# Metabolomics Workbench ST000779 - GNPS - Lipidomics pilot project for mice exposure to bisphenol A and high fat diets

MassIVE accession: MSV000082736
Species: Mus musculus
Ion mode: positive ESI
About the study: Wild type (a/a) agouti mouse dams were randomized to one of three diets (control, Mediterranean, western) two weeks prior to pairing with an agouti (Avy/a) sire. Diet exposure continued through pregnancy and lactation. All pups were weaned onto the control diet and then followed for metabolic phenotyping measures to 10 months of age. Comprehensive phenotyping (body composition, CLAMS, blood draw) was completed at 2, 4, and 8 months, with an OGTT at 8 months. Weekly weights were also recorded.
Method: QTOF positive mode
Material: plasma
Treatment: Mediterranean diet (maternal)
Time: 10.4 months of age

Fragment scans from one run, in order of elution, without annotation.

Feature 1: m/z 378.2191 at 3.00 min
371.055 999
195.036 599
378.221 337
329.008 208
310.995 127
355.071 86
300.175 86
268.951 72
353.046 66
285.010 62

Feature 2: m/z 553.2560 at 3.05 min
553.255 999
195.036 205
184.073 73
479.202 39
419.185 35
493.219 23
497.210 18
185.075 16
511.229 10
535.397 9

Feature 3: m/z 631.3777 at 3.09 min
631.376 999
339.290 209
59.063 80
614.187 22
532.277 21
437.122 18
603.171 17
274.976 17
546.363 16
629.381 16

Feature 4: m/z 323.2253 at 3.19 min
195.035 999
323.225 510
253.089 85
217.018 36

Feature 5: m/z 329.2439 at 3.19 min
329.243 999
195.036 838
323.227 590
253.091 110
217.022 42
243.127 18
211.100 17

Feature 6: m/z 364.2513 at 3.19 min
341.237 999
323.225 748
329.297 718
329.242 551
347.305 393
195.035 201
255.259 100
359.249 74
254.261 50
346.303 45

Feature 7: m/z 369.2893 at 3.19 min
341.238 999
369.289 858
329.296 513
323.227 361
329.242 349
347.307 301
255.259 100
195.035 70
327.293 65
359.247 64

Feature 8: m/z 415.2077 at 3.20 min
217.018 999
411.046 167
415.207 114
369.292 38
341.237 21

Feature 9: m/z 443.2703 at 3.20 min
443.267 999
217.018 764
309.209 599
327.220 516
415.208 272
323.225 226
383.250 186
341.237 183
411.048 160
345.229 53

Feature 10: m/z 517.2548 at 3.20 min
327.220 999
517.251 988
443.268 881
341.236 390
217.018 332
309.209 301
383.247 197
232.982 155
345.230 131
323.223 129

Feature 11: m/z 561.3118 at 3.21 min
217.018 999
517.254 525
443.265 317
327.220 298
561.309 233
269.003 175
341.237 119
250.991 83
309.210 69
367.281 65

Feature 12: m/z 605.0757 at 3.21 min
217.018 999
411.046 575
517.253 179
443.267 70
605.073 70
327.222 61
561.304 38
367.284 35
547.315 34
269.003 33

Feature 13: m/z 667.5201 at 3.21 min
667.518 999
309.209 146
327.222 131
411.046 115
431.388 115
624.447 74
217.017 51
517.250 36
323.226 36
383.248 35

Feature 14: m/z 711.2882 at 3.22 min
667.519 999
711.283 549
427.011 281
445.022 277
327.221 234
367.282 114
309.211 89
431.391 63
411.045 59
341.237 41

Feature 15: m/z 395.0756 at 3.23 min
351.309 999
201.044 618
219.054 486
395.074 479
378.221 370
361.340 64
274.161 60
269.005 59
311.012 55
98.940 49

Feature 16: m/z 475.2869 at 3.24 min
351.310 999
475.280 970
219.056 957
395.073 950
201.043 506
378.220 441
395.272 223
363.185 177
307.107 171
148.997 146

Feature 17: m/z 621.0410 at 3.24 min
621.040 999
445.022 579
603.030 561
427.010 489
475.282 477
395.072 203
219.055 139
351.308 138
324.909 127
342.916 89

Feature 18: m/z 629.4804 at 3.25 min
621.041 999
445.022 890
603.029 498
629.484 301
427.011 254
475.278 178
360.929 164
269.004 132
342.920 104
621.238 78

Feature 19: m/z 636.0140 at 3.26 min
441.986 999
618.003 947
621.040 718
445.022 459
629.482 441
603.029 385
636.015 353
629.415 217
357.893 190
475.282 116

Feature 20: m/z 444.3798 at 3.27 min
59.063 999
444.381 733
328.226 210
315.182 158
427.307 117
342.238 111
310.214 99
324.227 89
327.223 80
384.270 50

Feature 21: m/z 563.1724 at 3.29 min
563.175 999
444.382 239
444.269 178
533.161 147
444.339 135
427.310 80
342.242 69
328.226 68
315.178 49
195.036 37

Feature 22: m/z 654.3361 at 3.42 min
637.306 999
578.419 403
654.333 221
581.245 44
393.086 31
560.408 30
525.183 25
184.073 24

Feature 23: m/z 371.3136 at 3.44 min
195.036 999
309.279 425
329.008 259
310.997 119
116.968 106
371.317 102
268.950 97
353.045 69
184.856 48
265.254 36

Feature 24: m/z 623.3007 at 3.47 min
623.303 999
531.442 891
548.469 860
279.233 511
251.200 408
371.055 223
548.381 213
59.063 121
531.270 102
513.432 102

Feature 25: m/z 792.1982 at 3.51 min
792.196 999
598.166 194
309.280 150
371.315 52
616.177 47
265.253 12
756.576 12
706.087 11
682.535 10
388.341 9

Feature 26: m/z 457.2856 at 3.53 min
381.298 999
457.284 891
341.237 549
323.227 538
397.262 132
341.305 61
359.247 49
396.988 28

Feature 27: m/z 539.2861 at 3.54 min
457.284 999
479.267 932
341.238 931
323.227 381
381.297 326
539.285 279
405.229 202
397.262 143
359.250 77
213.004 53

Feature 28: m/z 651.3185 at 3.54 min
479.265 999
591.291 992
517.256 663
651.314 613
539.287 278
457.284 272
405.231 207
341.239 145
325.031 134
269.006 117

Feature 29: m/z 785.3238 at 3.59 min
453.320 999
785.323 853
445.023 572
693.274 445
427.013 230
767.312 212
617.182 68
259.065 66
184.074 62
591.296 40

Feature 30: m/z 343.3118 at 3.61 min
343.312 999
285.281 271
310.310 145
267.268 28
287.284 27
57.072 16
71.087 10
72.089 9
310.256 9
268.301 9

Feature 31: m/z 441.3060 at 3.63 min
383.305 999
441.308 190
175.045 100
341.310 28

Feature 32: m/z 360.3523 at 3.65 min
342.310 999
268.273 316
341.307 191
286.284 95
267.269 93
57.073 71
71.088 68
95.086 60
85.102 46
250.260 36

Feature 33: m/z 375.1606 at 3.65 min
342.309 999
268.273 157
360.321 120
286.283 48
267.272 27
341.308 24

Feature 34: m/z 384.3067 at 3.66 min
343.312 999
384.307 571
361.323 412
269.276 129
342.310 92
341.305 73
378.346 58
268.274 47
267.267 38
287.282 27

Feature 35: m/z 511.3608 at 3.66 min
511.360 999
397.271 308
343.312 185
384.306 172
361.323 86
341.306 24
466.259 19
481.277 18
509.756 16
269.277 13

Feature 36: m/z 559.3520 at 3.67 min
511.360 999
559.353 913
201.044 627
219.054 224
365.324 145
397.270 123
531.387 100
384.309 85
531.438 76
343.311 72

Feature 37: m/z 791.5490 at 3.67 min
791.550 999
746.598 475
755.572 254
681.535 158
663.525 117
323.226 91
397.263 78
415.274 77
433.240 77
341.236 40

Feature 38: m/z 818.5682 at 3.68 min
818.568 999
460.259 523
791.549 100
323.226 92
755.573 80
397.263 55
681.533 53
341.237 47
663.525 42
415.273 25

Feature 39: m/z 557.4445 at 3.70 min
381.298 999
378.289 734
557.444 580
323.226 172
415.274 137
341.237 111
245.158 74
223.049 58
341.306 46
397.260 21

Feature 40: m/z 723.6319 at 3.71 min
365.324 999
378.288 308
723.634 216
557.443 164
663.522 47
323.226 32
245.158 25
341.237 24

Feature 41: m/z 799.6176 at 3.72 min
441.307 999
739.594 810
365.324 410
378.290 348
557.442 312
411.047 268
665.552 216
723.633 160
217.018 146
723.550 130

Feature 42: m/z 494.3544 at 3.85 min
494.361 999
322.348 279
476.351 130
340.357 121
420.324 27
195.036 15
300.270 10
451.323 9
434.025 8
342.241 8

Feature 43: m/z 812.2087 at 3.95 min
812.212 999
618.182 781
617.178 287
618.005 201
616.176 60
441.987 22
559.168 16

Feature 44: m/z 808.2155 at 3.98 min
808.211 999
614.182 914
656.170 221
698.180 81
521.140 30
430.393 29
594.171 24
555.171 20

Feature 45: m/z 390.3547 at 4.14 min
195.036 999
196.039 999
311.295 851
355.321 547
373.332 495
383.318 368
372.058 307
281.285 112
116.968 107
117.971 42

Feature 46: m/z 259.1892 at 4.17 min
218.021 999
158.011 606
217.018 388
176.024 230
98.973 114
172.948 112
219.058 79
156.960 70
59.062 61
59.069 25

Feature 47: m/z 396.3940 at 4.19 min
338.343 999
256.264 518
59.063 133
149.023 114
396.397 60
379.214 34

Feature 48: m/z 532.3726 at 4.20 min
195.036 999
338.343 433
396.316 223
396.397 157
256.264 141
149.024 69
515.354 68
403.240 64
379.211 64
396.242 56

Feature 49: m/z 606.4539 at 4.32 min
606.456 999
341.306 158
588.461 156
352.253 99
334.241 89
184.073 76
570.456 34
415.343 32
432.370 17
217.018 17

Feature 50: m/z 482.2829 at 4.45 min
482.285 999
378.223 133
364.358 116
377.215 97
467.257 89
362.191 83
284.145 36
105.070 32
283.175 23
300.175 20

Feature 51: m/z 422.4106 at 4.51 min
360.325 999
59.063 253
422.413 175
343.318 36
360.268 31

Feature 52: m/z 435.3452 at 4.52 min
435.347 999
360.325 884
422.413 447
153.054 204
310.311 200
264.267 140
195.037 126
353.320 124
309.205 104
346.345 95

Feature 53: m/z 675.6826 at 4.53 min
617.181 999
435.348 368
615.186 338
435.398 219
338.342 212
360.326 173
616.173 107
184.075 105
675.673 103
422.411 93

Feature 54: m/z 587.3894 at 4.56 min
587.390 999
576.467 465
352.253 206
559.469 174
334.242 151
558.452 95
393.037 62
195.035 38
541.460 38
201.044 27

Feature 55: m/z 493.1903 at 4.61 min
427.253 999
493.193 402
229.002 134
223.052 111
409.329 88
433.025 80
214.986 64
239.002 60
279.093 46
445.023 44

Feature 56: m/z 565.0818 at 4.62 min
371.055 999
195.036 236
329.008 127
565.084 74
310.997 48
268.951 25
353.045 24

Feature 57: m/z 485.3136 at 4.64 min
369.337 999
387.348 476
485.317 398
369.268 259
351.259 207
295.300 156
404.373 64
425.297 39
313.309 33

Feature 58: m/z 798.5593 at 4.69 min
720.415 999
798.561 214
621.310 103
780.557 97
720.280 88
184.073 59

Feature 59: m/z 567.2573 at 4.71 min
510.190 999
509.186 803
567.254 614
223.053 277
453.126 257
454.129 211
511.189 205
224.056 198
280.123 101
336.182 98

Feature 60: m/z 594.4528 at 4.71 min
594.447 999
566.252 678
510.189 487
567.253 455
566.456 350
509.185 267
567.459 253
511.194 208
184.073 180
397.385 161
